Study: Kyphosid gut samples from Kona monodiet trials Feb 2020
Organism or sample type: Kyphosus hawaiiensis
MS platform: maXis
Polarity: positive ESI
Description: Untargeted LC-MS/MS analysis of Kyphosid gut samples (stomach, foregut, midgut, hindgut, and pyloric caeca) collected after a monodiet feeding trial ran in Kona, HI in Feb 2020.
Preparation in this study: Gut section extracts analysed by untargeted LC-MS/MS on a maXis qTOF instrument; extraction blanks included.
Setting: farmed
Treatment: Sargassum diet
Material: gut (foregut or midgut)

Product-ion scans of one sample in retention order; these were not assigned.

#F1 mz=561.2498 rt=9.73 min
184.8896 <8%>; 486.2077 <6%>; 514.1985 <7%>; 529.2201 <21%>; 530.2239 <5%>; 559.2357 <7%>; 559.3827 <10%>; 559.5145 <7%>; 561.2515 <100%>

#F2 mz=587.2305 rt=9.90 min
80.9471 <12%>; 284.8150 <9%>; 483.2191 <10%>; 484.2160 <9%>; 511.2181 <12%>; 513.2317 <11%>; 529.2233 <10%>; 543.2370 <11%>; 585.4345 <11%>; 587.2302 <100%>

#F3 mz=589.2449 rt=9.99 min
284.8164 <8%>; 483.2189 <7%>; 511.2120 <11%>; 513.2301 <7%>; 527.2130 <6%>; 529.2263 <8%>; 557.2203 <24%>; 561.2479 <7%>; 587.2292 <51%>; 589.2427 <100%>

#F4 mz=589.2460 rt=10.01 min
284.8147 <8%>; 483.2198 <8%>; 511.2126 <12%>; 513.2252 <9%>; 529.2196 <10%>; 545.2533 <10%>; 557.2209 <26%>; 558.2236 <17%>; 587.2286 <82%>; 589.2425 <100%>

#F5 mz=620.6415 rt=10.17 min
331.9551 <13%>; 393.9702 <20%>; 413.9776 <12%>; 415.9740 <14%>; 455.9876 <25%>; 475.9957 <25%>; 477.9904 <38%>; 540.0062 <100%>; 541.0084 <10%>; 558.0156 <30%>

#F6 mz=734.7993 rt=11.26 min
90.9750 <10%>; 158.9644 <23%>; 175.0311 <2%>; 200.9543 <2%>; 226.9519 <100%>; 227.9548 <3%>; 294.9388 <5%>; 362.9263 <11%>; 430.9115 <3%>; 691.5150 <2%>

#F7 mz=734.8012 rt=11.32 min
90.9753 <7%>; 158.9649 <24%>; 200.9516 <3%>; 226.9525 <100%>; 227.9559 <4%>; 294.9399 <5%>; 362.9265 <13%>; 430.9129 <2%>; 673.4982 <2%>; 691.5140 <5%>

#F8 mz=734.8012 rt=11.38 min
90.9770 <7%>; 158.9646 <27%>; 159.9659 <2%>; 226.9520 <100%>; 227.9554 <6%>; 294.9414 <3%>; 324.8968 <2%>; 362.9274 <12%>; 430.9122 <5%>; 673.4940 <3%>

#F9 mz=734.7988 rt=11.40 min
90.9768 <7%>; 158.9644 <33%>; 200.9524 <3%>; 218.9275 <1%>; 226.9520 <100%>; 294.9378 <3%>; 324.8981 <2%>; 362.9267 <11%>; 430.9154 <1%>; 673.5117 <2%>

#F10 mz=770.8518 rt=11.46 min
90.9766 <3%>; 158.9651 <19%>; 200.9549 <2%>; 226.9525 <100%>; 227.9562 <6%>; 294.9398 <7%>; 362.9276 <23%>; 363.9298 <2%>; 430.9141 <11%>; 768.7167 <1%>

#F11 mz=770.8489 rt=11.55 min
90.9755 <5%>; 158.9641 <12%>; 200.9513 <3%>; 226.9523 <100%>; 227.9550 <5%>; 294.9401 <4%>; 298.0269 <2%>; 362.9262 <22%>; 430.9104 <8%>; 498.9016 <2%>

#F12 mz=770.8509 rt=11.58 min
90.9766 <6%>; 158.9646 <17%>; 200.9552 <2%>; 226.9525 <100%>; 227.9570 <6%>; 294.9429 <5%>; 336.9297 <2%>; 362.9268 <20%>; 363.9284 <2%>; 430.9142 <12%>

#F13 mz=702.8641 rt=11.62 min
90.9762 <9%>; 158.9647 <22%>; 200.9521 <1%>; 226.9529 <100%>; 227.9557 <2%>; 228.9567 <2%>; 294.9393 <4%>; 362.9275 <12%>; 430.9159 <5%>; 498.8989 <1%>

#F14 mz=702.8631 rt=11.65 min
90.9774 <5%>; 158.9642 <20%>; 226.9521 <100%>; 227.9551 <5%>; 228.9541 <1%>; 294.9401 <7%>; 362.9271 <14%>; 430.9155 <5%>

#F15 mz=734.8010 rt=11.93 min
90.9767 <10%>; 158.9645 <29%>; 200.9547 <2%>; 226.9525 <100%>; 227.9580 <4%>; 294.9413 <7%>; 362.9270 <14%>; 363.9307 <2%>; 430.9139 <6%>; 691.5112 <2%>

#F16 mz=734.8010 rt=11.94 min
90.9767 <7%>; 158.9647 <27%>; 226.9523 <100%>; 227.9561 <3%>; 255.9768 <1%>; 294.9413 <2%>; 362.9261 <13%>; 430.9107 <6%>; 674.4967 <2%>; 691.5206 <4%>

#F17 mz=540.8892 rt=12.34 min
104.9913 <5%>; 135.0036 <10%>; 146.0204 <5%>; 158.9659 <8%>; 200.9528 <100%>; 226.9538 <10%>; 282.2814 <55%>; 283.2843 <11%>; 336.9275 <9%>; 347.0961 <5%>

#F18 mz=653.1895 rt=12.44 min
158.9643 <6%>; 174.9538 <7%>; 200.9528 <13%>; 226.9525 <14%>; 310.9308 <5%>; 329.0847 <8%>; 336.9248 <6%>; 347.0965 <37%>; 348.0988 <7%>; 653.1898 <100%>
